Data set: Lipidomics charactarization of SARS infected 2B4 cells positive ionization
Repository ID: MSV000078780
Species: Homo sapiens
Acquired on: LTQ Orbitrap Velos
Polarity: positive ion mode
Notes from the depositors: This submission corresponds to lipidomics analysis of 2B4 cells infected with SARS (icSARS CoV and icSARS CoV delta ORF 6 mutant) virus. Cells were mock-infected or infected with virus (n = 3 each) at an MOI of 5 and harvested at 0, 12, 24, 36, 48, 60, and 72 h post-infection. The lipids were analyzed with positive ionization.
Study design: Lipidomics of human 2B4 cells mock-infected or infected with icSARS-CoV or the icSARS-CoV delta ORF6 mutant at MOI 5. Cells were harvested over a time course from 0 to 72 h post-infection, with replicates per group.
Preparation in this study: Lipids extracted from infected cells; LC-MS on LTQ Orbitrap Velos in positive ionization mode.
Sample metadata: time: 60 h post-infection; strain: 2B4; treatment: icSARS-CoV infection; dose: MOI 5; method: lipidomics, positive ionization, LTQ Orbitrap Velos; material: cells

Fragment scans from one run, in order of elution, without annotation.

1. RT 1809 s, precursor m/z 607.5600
large, > 30 %: 298.293. medium, 5–30 %: 248.225; 265.215; 266.217; 267.244; 268.223; 322.285; 551.351; 590.517. small, ≤ 5 %: 135.038; 247.173; 249.296; 269.234; 321.311; 323.265; 337.173; 341.294; 342.308; 343.379; 532.567; 533.603; 589.517.

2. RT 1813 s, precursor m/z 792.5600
large, > 30 %: 607.553. medium, 5–30 %: 605.571; 606.594. small, ≤ 5 %: 183.997; 608.181; 774.535.

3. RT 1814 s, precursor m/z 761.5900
large, > 30 %: 184.003. medium, 5–30 %: 185.001; 607.594; 743.599. small, ≤ 5 %: 506.424; 522.348; 523.375; 576.411; 606.581; 620.555; 744.532; 761.585.

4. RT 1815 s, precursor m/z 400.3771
large, > 30 %: 129.039; 298.302. medium, 5–30 %: 311.257; 382.333. small, ≤ 5 %: 193.164; 194.135; 344.241; 345.135.

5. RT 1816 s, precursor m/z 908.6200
large, > 30 %: 648.533; 890.660. medium, 5–30 %: 283.012; 570.390; 625.523; 626.546; 647.480; 650.625; 768.550; 852.792; 864.666; 872.628; 873.651; 891.521. small, ≤ 5 %: 184.035; 257.158; 283.992; 286.806; 521.079; 591.480; 607.645; 623.318; 628.575; 649.476; 663.745; 666.610; 683.788; 723.452; 735.561; 778.622; 810.509; 821.544; 846.660; 848.625; 879.621; 887.464.

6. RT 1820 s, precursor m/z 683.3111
large, > 30 %: 549.380; 624.411; 627.278; 665.421; 666.307. medium, 5–30 %: 309.284; 364.284; 365.269; 503.568; 548.414; 647.518; 674.432. small, ≤ 5 %: 184.024; 264.162; 291.241; 298.355; 311.268; 345.205; 395.445; 396.366; 397.367; 399.402; 502.694; 513.492; 521.591; 585.498; 594.997; 609.495; 625.468.

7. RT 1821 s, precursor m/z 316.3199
large, > 30 %: 270.229; 298.304. medium, 5–30 %: 106.140; 246.222; 260.194; 299.198. small, ≤ 5 %: 187.129; 204.180; 232.247; 256.153; 271.283; 285.340; 287.235; 288.261.

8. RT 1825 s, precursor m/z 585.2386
large, > 30 %: 568.125. medium, 5–30 %: 211.142; 339.991; 529.335; 566.527. small, ≤ 5 %: 298.301; 374.268; 528.354.

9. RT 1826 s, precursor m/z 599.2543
large, > 30 %: 225.163; 313.226; 582.220. medium, 5–30 %: 269.157; 339.918; 543.359; 581.592. small, ≤ 5 %: 203.154; 580.414.

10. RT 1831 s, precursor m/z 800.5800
large, > 30 %: 183.957; 615.555; 782.560. medium, 5–30 %: 480.399; 580.374; 620.412; 659.521; 764.542; 765.374; 766.599; 783.448. small, ≤ 5 %: 184.861; 194.889; 392.325; 409.212; 459.254; 460.201; 461.262; 462.277; 464.366; 482.175; 522.341; 601.573; 606.512; 627.493; 628.569; 660.596; 682.376; 711.354; 741.579; 781.587.

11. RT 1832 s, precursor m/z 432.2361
large, > 30 %: 320.896; 414.263; 415.223. medium, 5–30 %: 305.135; 306.173; 311.346; 312.296; 313.300; 319.110; 322.919; 344.089; 375.266; 376.309; 396.361; 397.344; 404.407; 413.365. small, ≤ 5 %: 165.078; 166.033; 167.055; 210.942; 268.207; 317.176; 320.056; 321.962; 326.224; 333.298; 343.151; 345.149; 358.344; 361.406; 381.361; 385.464; 395.426; 403.490; 416.206.

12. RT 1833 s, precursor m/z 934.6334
large, > 30 %: 674.517; 749.336; 916.617. medium, 5–30 %: 282.996; 287.093; 547.421; 548.395; 549.454; 581.341; 583.308; 637.251; 652.568; 673.489; 675.384; 693.192; 731.465; 787.565; 805.505; 843.580; 861.576; 878.526; 888.757; 898.773; 899.670; 917.646; 921.543. small, ≤ 5 %: 328.383; 527.301; 536.416; 605.551; 649.641; 732.486; 796.768; 804.374; 872.492; 900.723.

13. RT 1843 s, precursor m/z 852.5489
large, > 30 %: 184.022; 653.582; 834.653. medium, 5–30 %: 577.532; 578.628; 579.551; 592.579; 667.612; 816.755; 833.759; 835.704. small, ≤ 5 %: 185.052; 364.167; 508.458; 509.473; 551.576; 552.599; 568.430; 584.408; 593.502; 634.552; 638.642; 639.688; 674.549; 711.519; 714.651; 754.527; 765.593; 792.562; 793.640; 817.729; 818.730.

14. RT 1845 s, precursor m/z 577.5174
large, > 30 %: 239.193; 265.204. medium, 5–30 %: 123.040; 135.037; 137.054; 149.069; 151.092; 165.158; 221.224; 237.234; 247.192; 267.221; 303.296; 321.237; 341.257; 503.468; 521.431; 559.475. small, ≤ 5 %: 121.039; 125.047; 153.064; 163.095; 177.200; 191.202; 205.115; 219.181; 223.162; 257.236; 297.259; 313.309; 323.291; 465.349; 568.878.

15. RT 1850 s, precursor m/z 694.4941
large, > 30 %: 184.040; 337.262; 607.409; 638.392; 676.506. medium, 5–30 %: 301.324; 309.314; 319.233; 514.447; 553.489; 580.334; 582.389; 666.634; 677.482. small, ≤ 5 %: 185.093; 186.087; 298.321; 352.208; 355.374; 426.189; 488.441; 509.550; 516.571; 532.551; 560.560; 581.616; 592.411; 606.669; 610.481; 620.402; 636.573; 637.399; 648.499; 658.435; 659.386; 685.915.

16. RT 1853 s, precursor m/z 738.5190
large, > 30 %: 183.993; 375.210; 597.502; 720.559. medium, 5–30 %: 185.007; 186.003; 218.053; 265.260; 364.235; 721.475. small, ≤ 5 %: 263.268; 301.251; 303.268; 361.304; 378.343; 475.314; 476.278; 498.312; 553.532; 602.628; 603.598; 640.569; 678.497; 679.551; 682.497; 702.431; 703.544; 719.897.

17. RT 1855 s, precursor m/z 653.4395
large, > 30 %: 515.354; 533.357; 597.388; 635.476. medium, 5–30 %: 199.108; 229.091; 251.115; 259.074; 341.281; 342.280; 365.259; 367.300; 369.292; 383.278; 517.370; 625.417; 634.780. small, ≤ 5 %: 145.019; 157.110; 159.068; 169.059; 171.095; 185.111; 201.118; 213.145; 239.178; 243.107; 267.229; 277.073; 279.122; 295.242; 313.208; 541.321; 569.314; 596.487; 636.437.

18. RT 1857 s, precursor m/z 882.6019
large, > 30 %: 622.497; 864.606. medium, 5–30 %: 183.989; 283.051; 298.275; 600.581; 621.484; 623.553; 627.631; 640.551; 683.676; 697.618; 795.001; 795.667; 822.557; 823.578; 836.615; 846.509; 847.677; 865.659; 867.090. small, ≤ 5 %: 284.065; 286.969; 544.570; 597.964; 599.901; 601.575; 610.512; 638.455; 682.630; 695.659; 743.432; 744.583; 751.536; 777.454; 854.816.

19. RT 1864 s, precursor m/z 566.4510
large, > 30 %: 298.261; 548.445; 566.449. medium, 5–30 %: 295.121; 316.289; 509.372; 510.331. small, ≤ 5 %: 183.977; 240.161; 270.195; 271.233; 272.267; 288.304; 312.277; 342.322; 356.273; 425.318; 440.390; 489.401; 507.329; 528.420; 530.448; 549.536.

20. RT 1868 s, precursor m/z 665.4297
large, > 30 %: 609.339; 647.418. medium, 5–30 %: 443.258; 591.371. small, ≤ 5 %: 499.307; 553.312; 609.972; 648.175.

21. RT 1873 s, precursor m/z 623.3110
large, > 30 %: 267.220; 321.988; 567.317; 606.193. medium, 5–30 %: 511.263. small, ≤ 5 %: 249.218; 356.962; 567.936; 606.862.

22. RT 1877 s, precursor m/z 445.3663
large, > 30 %: 177.040; 389.234; 403.322; 427.344. medium, 5–30 %: 179.011; 289.231; 305.172; 319.175; 333.208; 339.227; 347.207; 361.236; 375.240; 399.319; 409.325; 417.348; 429.063. small, ≤ 5 %: 139.024; 181.033; 193.025; 203.099; 219.157; 231.102; 245.138; 263.213; 277.151; 287.154; 291.155; 307.238; 338.203; 340.277; 355.308; 357.305; 385.316; 388.209; 401.376.

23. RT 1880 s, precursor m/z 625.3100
large, > 30 %: 267.203; 339.280; 569.331; 608.299. medium, 5–30 %: 268.208; 269.207; 322.014; 323.031; 323.997; 341.268; 568.348; 607.588. small, ≤ 5 %: 203.109; 249.215; 512.335; 513.287; 517.447; 533.445; 606.781.

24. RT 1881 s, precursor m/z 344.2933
large, > 30 %: 245.139; 246.193; 259.188; 273.194; 274.204; 288.214; 326.242; 327.178; 329.324. medium, 5–30 %: 147.120; 149.076; 161.119; 163.090; 175.098; 189.162; 190.153; 191.098; 203.096; 204.212; 217.178; 218.231; 231.236; 232.183; 233.249; 247.169; 248.186; 260.251; 261.222; 270.301; 283.348; 287.214; 289.172; 298.265; 302.187; 325.354; 330.278.

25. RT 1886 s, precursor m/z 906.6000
large, > 30 %: 646.520; 888.639. medium, 5–30 %: 184.069; 283.182; 605.602; 607.634; 723.603; 846.800; 847.740; 860.570; 864.712; 870.589; 871.592; 889.725. small, ≤ 5 %: 287.073; 314.194; 496.329; 504.459; 537.491; 623.406; 645.650; 648.532; 664.517; 707.683; 721.510; 747.628; 788.684; 819.567; 821.699; 824.357; 845.597; 850.636; 872.608; 873.685; 876.611; 877.580.

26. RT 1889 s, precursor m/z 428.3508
large, > 30 %: 299.048; 355.031. medium, 5–30 %: 243.009; 288.271; 311.300; 353.737; 409.408; 410.417; 411.311. small, ≤ 5 %: 270.247; 309.274; 316.283; 318.897; 340.983; 372.245.

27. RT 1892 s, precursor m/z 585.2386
large, > 30 %: 529.312; 568.076. medium, 5–30 %: 211.133; 340.168; 341.335; 473.264; 529.979. small, ≤ 5 %: 528.492; 566.511.

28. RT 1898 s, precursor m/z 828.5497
large, > 30 %: 183.987; 629.559; 643.567; 810.615. medium, 5–30 %: 508.389; 628.566; 809.638. small, ≤ 5 %: 184.965; 223.913; 627.529; 642.615; 648.569; 666.669; 687.625; 688.519; 726.421; 727.597; 728.536; 730.604; 741.592; 748.379; 792.636; 794.649; 811.601.

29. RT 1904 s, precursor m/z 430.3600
large, > 30 %: 311.264; 357.127. medium, 5–30 %: 299.346; 300.162; 301.107; 320.880; 355.284; 356.208; 412.339; 413.194. small, ≤ 5 %: 244.061; 245.152; 312.265; 318.875; 328.260; 340.965; 341.996; 366.381; 374.227.

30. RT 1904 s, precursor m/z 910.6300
large, > 30 %: 283.018. medium, 5–30 %: 184.073; 284.022; 341.303; 342.307; 650.520. small, ≤ 5 %: 187.209; 265.009; 286.987; 294.989; 484.321; 487.595; 628.532; 875.545.

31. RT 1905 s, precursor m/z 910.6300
large, > 30 %: 650.536. medium, 5–30 %: 282.971; 628.628; 649.563; 892.684. small, ≤ 5 %: 283.998; 668.579.

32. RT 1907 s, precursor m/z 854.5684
large, > 30 %: 184.003; 655.560; 836.635. medium, 5–30 %: 636.462; 669.582; 676.528; 818.550; 835.621; 837.678. small, ≤ 5 %: 184.936; 570.366; 591.434; 631.503; 671.451; 713.623; 756.663; 767.589; 794.500; 795.505; 819.520; 820.595.

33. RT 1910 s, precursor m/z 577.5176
large, > 30 %: 265.211; 577.526. medium, 5–30 %: 237.178; 239.185; 247.206; 321.242; 503.500; 521.404; 559.464. small, ≤ 5 %: 121.032; 123.068; 125.089; 135.037; 137.077; 149.066; 151.096; 163.108; 165.136; 177.120; 191.160; 205.101; 219.130; 221.161; 238.218; 267.216; 293.235; 297.251; 303.328; 313.259; 341.269; 541.459; 560.464.

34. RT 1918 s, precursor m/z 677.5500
large, > 30 %: 184.073. medium, 5–30 %: 185.076; 186.077.

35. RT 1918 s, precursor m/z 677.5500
large, > 30 %: 184.023; 185.004. medium, 5–30 %: 186.030; 621.411; 659.572.

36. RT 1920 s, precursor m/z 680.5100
large, > 30 %: 184.073. medium, 5–30 %: 185.077; 186.077.

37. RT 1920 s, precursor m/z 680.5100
large, > 30 %: 184.002; 184.994. medium, 5–30 %: 186.022; 624.427. small, ≤ 5 %: 662.537.

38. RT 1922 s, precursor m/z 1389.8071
large, > 30 %: 678.534; 712.574. medium, 5–30 %: 690.611; 692.555; 700.759; 726.775; 895.678; 1199.736; 1353.862. small, ≤ 5 %: 679.672; 797.677; 816.027; 1024.820; 1224.780; 1331.083.

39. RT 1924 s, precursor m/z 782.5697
large, > 30 %: 183.983; 641.519; 764.502. medium, 5–30 %: 544.314; 628.531; 723.489; 765.441. small, ≤ 5 %: 464.308; 482.328; 599.461; 602.608; 721.447.

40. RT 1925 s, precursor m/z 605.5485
large, > 30 %: 265.188; 605.554. medium, 5–30 %: 247.170; 267.198; 321.220; 531.510; 549.327. small, ≤ 5 %: 135.018; 137.051; 149.065; 151.043; 153.060; 163.095; 165.084; 177.137; 193.103; 249.178; 266.189; 285.218; 323.330; 325.337; 341.288; 587.554.
